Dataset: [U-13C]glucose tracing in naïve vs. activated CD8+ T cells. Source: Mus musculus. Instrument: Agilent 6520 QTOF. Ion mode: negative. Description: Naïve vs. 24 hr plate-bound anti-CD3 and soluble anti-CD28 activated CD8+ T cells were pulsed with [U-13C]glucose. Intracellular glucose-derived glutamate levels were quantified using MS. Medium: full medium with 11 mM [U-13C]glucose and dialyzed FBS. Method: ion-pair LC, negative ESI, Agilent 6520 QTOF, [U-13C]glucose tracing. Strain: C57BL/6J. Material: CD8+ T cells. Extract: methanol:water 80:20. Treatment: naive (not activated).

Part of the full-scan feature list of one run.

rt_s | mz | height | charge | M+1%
219 | 301.016 | 2.0e3 | - | -
219 | 487.025 | 1.9e3 | - | -
219 | 283.007 | 1.9e3 | - | -
219 | 435.017 | 1.8e3 | - | -
219 | 471.022 | 1.8e3 | - | -
219 | 447.028 | 1.7e3 | - | -
219 | 315.007 | 1.7e3 | - | -
219 | 501.027 | 1.6e3 | - | -
219 | 523.026 | 1.5e3 | - | -
219 | 505.028 | 1.3e3 | - | -
219 | 279.061 | 3.3e3 | - | -
219 | 180.998 | 1.8e3 | - | -
219 | 345.011 | 1.7e3 | - | -
219 | 511.030 | 1.4e3 | 1 | 24
219 | 541.026 | 1.3e3 | - | -
219 | 577.036 | 1.2e3 | - | -
219 | 199.806 | 1.1e3 | - | -
219 | 307.005 | 2.0e3 | - | -
219 | 233.021 | 1.2e3 | - | -
219 | 331.014 | 2.5e3 | - | -
219 | 373.013 | 2.4e3 | 1 | 21
219 | 423.017 | 2.2e3 | - | -
219 | 495.028 | 2.1e3 | - | -
219 | 353.014 | 1.6e3 | - | -
219 | 589.030 | 1.2e3 | - | -
220 | 349.014 | 2.6e3 | - | -
220 | 273.019 | 2.2e3 | - | -
220 | 303.008 | 1.8e3 | - | -
220 | 213.000 | 1.5e3 | - | -
220 | 293.011 | 1.3e3 | - | -
220 | 281.014 | 2.1e3 | - | -
220 | 225.003 | 2.1e3 | - | -
220 | 481.015 | 2.0e3 | - | -
220 | 455.020 | 1.9e3 | - | -
220 | 275.007 | 1.6e3 | - | -
220 | 449.019 | 2.1e3 | 1 | 20
220 | 325.009 | 1.8e3 | - | -
220 | 467.017 | 1.7e3 | 1 | 27
220 | 477.030 | 1.7e3 | - | -
220 | 465.023 | 1.7e3 | - | -
220 | 211.001 | 1.4e3 | - | -
220 | 369.015 | 2.2e3 | - | -
220 | 365.016 | 1.8e3 | - | -
220 | 411.014 | 1.7e3 | - | -
220 | 493.024 | 1.5e3 | - | -
220 | 279.004 | 1.4e3 | - | -
220 | 239.007 | 1.4e3 | - | -
220 | 553.028 | 1.3e3 | - | -
220 | 605.030 | 1.2e3 | - | -
220 | 573.031 | 1.2e3 | - | -
220 | 317.010 | 3.1e3 | - | -
220 | 443.023 | 1.6e3 | - | -
220 | 549.029 | 1.4e3 | - | -
220 | 529.028 | 1.4e3 | - | -
220 | 293.003 | 1.3e3 | - | -
221 | 395.019 | 2.0e3 | - | -
221 | 359.011 | 1.9e3 | - | -
221 | 403.018 | 1.7e3 | - | -
221 | 316.941 | 1.4e3 | - | -
221 | 577.029 | 1.3e3 | - | -
221 | 361.015 | 1.9e3 | - | -
221 | 315.000 | 1.6e3 | - | -
221 | 567.028 | 1.1e3 | - | -
221 | 431.016 | 2.4e3 | - | -
221 | 131.031 | 1.7e3 | - | -
221 | 227.971 | 1.6e3 | - | -
221 | 393.013 | 1.6e3 | - | -
221 | 411.020 | 1.5e3 | - | -
221 | 479.028 | 1.4e3 | - | -
221 | 585.031 | 1.1e3 | - | -
221 | 249.002 | 3.3e3 | - | -
221 | 301.011 | 2.3e3 | - | -
221 | 101.016 | 1.6e3 | - | -
221 | 116.926 | 1.6e3 | - | -
221 | 459.030 | 1.5e3 | - | -
221 | 116.004 | 1.4e3 | - | -
221 | 197.007 | 1.4e3 | - | -
221 | 569.030 | 1.4e3 | - | -
221 | 168.998 | 1.3e3 | - | -
222 | 187.044 | 2.8e3 | - | -
222 | 385.012 | 2.0e3 | - | -
222 | 439.020 | 1.7e3 | - | -
222 | 421.020 | 1.7e3 | - | -
222 | 207.008 | 1.4e3 | - | -
222 | 247.058 | 1.3e3 | - | -
222 | 215.003 | 1.3e3 | - | -
222 | 351.012 | 2.4e3 | 1 | 18
222 | 237.004 | 2.2e3 | - | -
222 | 307.005 | 1.9e3 | - | -
222 | 433.022 | 1.9e3 | - | -
222 | 495.032 | 1.7e3 | - | -
222 | 483.026 | 1.5e3 | - | -
222 | 279.002 | 1.5e3 | - | -
222 | 479.020 | 1.4e3 | - | -
222 | 233.007 | 1.3e3 | - | -
222 | 89.005 | 3.1e3 | - | -
222 | 203.052 | 2.5e3 | - | -
222 | 345.016 | 1.9e3 | - | -
222 | 333.017 | 1.8e3 | - | -
222 | 303.006 | 1.8e3 | - | -
